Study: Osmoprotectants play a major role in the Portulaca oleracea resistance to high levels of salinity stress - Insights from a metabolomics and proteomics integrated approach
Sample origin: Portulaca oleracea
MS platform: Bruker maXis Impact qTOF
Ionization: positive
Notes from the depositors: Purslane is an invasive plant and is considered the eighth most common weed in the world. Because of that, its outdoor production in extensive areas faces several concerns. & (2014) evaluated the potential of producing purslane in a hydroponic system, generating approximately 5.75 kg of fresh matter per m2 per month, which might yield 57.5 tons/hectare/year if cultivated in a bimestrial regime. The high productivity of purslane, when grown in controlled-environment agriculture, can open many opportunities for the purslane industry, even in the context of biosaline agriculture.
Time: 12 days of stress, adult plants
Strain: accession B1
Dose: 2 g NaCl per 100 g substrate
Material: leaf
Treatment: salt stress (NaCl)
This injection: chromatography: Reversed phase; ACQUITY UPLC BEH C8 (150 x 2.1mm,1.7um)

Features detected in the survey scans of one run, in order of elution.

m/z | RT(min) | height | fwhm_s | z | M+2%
751.545 | 3.41 | 2.2e3 | 9 | - | -
579.534 | 3.41 | 1.9e3 | 9 | - | -
738.577 | 3.41 | 1.2e3 | 7 | - | -
733.556 | 3.41 | 2.0e3 | 8 | - | -
768.573 | 3.41 | 1.7e3 | 10 | 1 | -
773.529 | 3.41 | 1.0e3 | 9 | - | -
360.320 | 3.41 | 8.5e2 | 6 | - | -
344.228 | 3.42 | 1.4e3 | 20 | - | -
388.254 | 3.42 | 1.2e3 | 19 | - | -
353.266 | 3.42 | 1.0e3 | 11 | - | -
509.848 | 3.42 | 9.9e2 | 49 | - | -
580.538 | 3.44 | 1.1e3 | 6 | - | -
957.588 | 3.44 | 8.3e2 | 7 | - | -
551.632 | 3.45 | 2.0e3 | 8 | - | -
719.535 | 3.45 | 1.4e3 | 15 | - | -
858.455 | 3.45 | 1.0e3 | 7 | - | -
720.527 | 3.45 | 8.6e2 | 6 | - | -
431.353 | 3.46 | 1.5e3 | 11 | - | -
297.878 | 3.46 | 1.1e3 | 32 | - | -
403.357 | 3.46 | 1.1e3 | 6 | - | -
482.406 | 3.46 | 9.3e2 | 9 | - | -
431.241 | 3.46 | 8.4e2 | 11 | - | -
740.511 | 3.46 | 9.9e2 | 7 | - | -
418.375 | 3.47 | 2.1e3 | 9 | - | -
468.388 | 3.47 | 8.4e2 | 9 | - | -
300.895 | 3.47 | 8.3e2 | 6 | - | -
485.340 | 3.48 | 1.6e3 | 12 | - | -
761.488 | 3.49 | 1.6e3 | 7 | - | -
372.320 | 3.49 | 1.2e3 | 37 | - | -
324.152 | 3.49 | 9.3e2 | 12 | - | -
575.503 | 3.49 | 8.6e2 | 7 | - | -
473.829 | 3.50 | 1.3e3 | 30 | - | -
772.575 | 3.51 | 1.0e3 | 12 | - | -
481.366 | 3.51 | 9.4e2 | 7 | - | -
465.391 | 3.51 | 1.9e3 | 9 | - | -
439.352 | 3.51 | 1.3e3 | 9 | - | -
443.410 | 3.51 | 1.3e3 | 7 | - | -
828.472 | 3.51 | 1.2e3 | 8 | - | -
954.682 | 3.51 | 8.6e2 | 9 | - | -
836.608 | 3.52 | 1.2e3 | 9 | - | -
816.928 | 3.52 | 1.1e3 | 11 | - | -
431.241 | 3.52 | 9.4e2 | 9 | - | -
896.461 | 3.52 | 9.3e2 | 8 | - | -
865.525 | 3.52 | 9.1e2 | 8 | - | -
322.269 | 3.53 | 1.6e3 | 9 | 2 | -
439.392 | 3.53 | 1.1e3 | 10 | - | -
433.330 | 3.53 | 1.1e3 | 8 | - | -
479.387 | 3.53 | 8.1e2 | 6 | - | -
781.055 | 3.54 | 1.2e3 | 6 | - | -
421.384 | 3.54 | 1.2e3 | 4 | - | -
652.440 | 3.55 | 1.6e3 | 7 | 1 | -
758.882 | 3.55 | 1.4e3 | 8 | - | -
759.265 | 3.56 | 1.5e3 | 7 | 1 | -
758.979 | 3.56 | 1.2e3 | 5 | - | -
388.254 | 3.56 | 1.1e3 | 40 | - | -
797.581 | 3.56 | 1.3e3 | 11 | - | -
923.511 | 3.57 | 1.2e3 | 6 | 1 | -
789.549 | 3.57 | 8.8e2 | 10 | - | -
918.533 | 3.58 | 1.4e3 | 10 | - | -
424.364 | 3.58 | 8.9e2 | 10 | - | -
759.218 | 3.59 | 1.3e3 | 20 | - | -
932.499 | 3.59 | 1.3e3 | 12 | - | -
438.379 | 3.59 | 1.1e3 | 59 | - | -
324.152 | 3.59 | 9.3e2 | 12 | - | -
513.370 | 3.59 | 8.1e2 | 7 | - | -
758.222 | 3.60 | 9.3e2 | 14 | - | -
897.142 | 3.60 | 8.2e2 | 10 | - | -
824.619 | 3.61 | 1.5e3 | 8 | 1 | -
760.219 | 3.61 | 1.2e3 | 8 | - | -
925.662 | 3.61 | 9.0e2 | 16 | - | -
482.405 | 3.61 | 1.2e3 | 8 | - | -
489.806 | 3.61 | 1.1e3 | 15 | - | -
892.565 | 3.61 | 1.1e3 | 8 | - | -
802.641 | 3.61 | 1.0e3 | 10 | - | -
965.685 | 3.61 | 8.5e2 | 7 | - | -
300.201 | 3.61 | 8.0e2 | 9 | - | -
593.515 | 3.62 | 9.4e2 | 9 | - | -
504.489 | 3.63 | 2.1e3 | 9 | - | -
764.520 | 3.63 | 1.5e3 | 9 | 1 | -
891.558 | 3.64 | 1.4e3 | 7 | - | -
1521.970 | 3.64 | 1.1e3 | 68 | - | -
926.163 | 3.64 | 8.6e2 | 17 | - | -
490.860 | 3.64 | 8.0e2 | 9 | - | -
803.643 | 3.65 | 8.2e2 | 7 | - | -
875.622 | 3.66 | 1.1e3 | 5 | - | -
468.389 | 3.66 | 9.1e2 | 17 | - | -
308.193 | 3.66 | 8.7e2 | 23 | - | -
823.544 | 3.66 | 1.4e3 | 14 | - | -
324.152 | 3.66 | 8.4e2 | 12 | - | -
983.605 | 3.67 | 1.8e3 | 9 | 1 | -
354.283 | 3.67 | 8.9e2 | 26 | - | -
642.800 | 3.68 | 9.6e2 | 3 | - | -
604.835 | 3.68 | 8.5e2 | 15 | - | -
874.617 | 3.69 | 1.7e3 | 8 | - | -
795.525 | 3.69 | 1.2e3 | 6 | - | -
486.306 | 3.69 | 8.7e2 | 8 | - | -
970.642 | 3.69 | 8.4e2 | 9 | - | -
313.274 | 3.70 | 1.2e3 | 9 | - | -
331.923 | 3.70 | 1.0e3 | 23 | - | -
954.681 | 3.70 | 9.8e2 | 5 | - | -
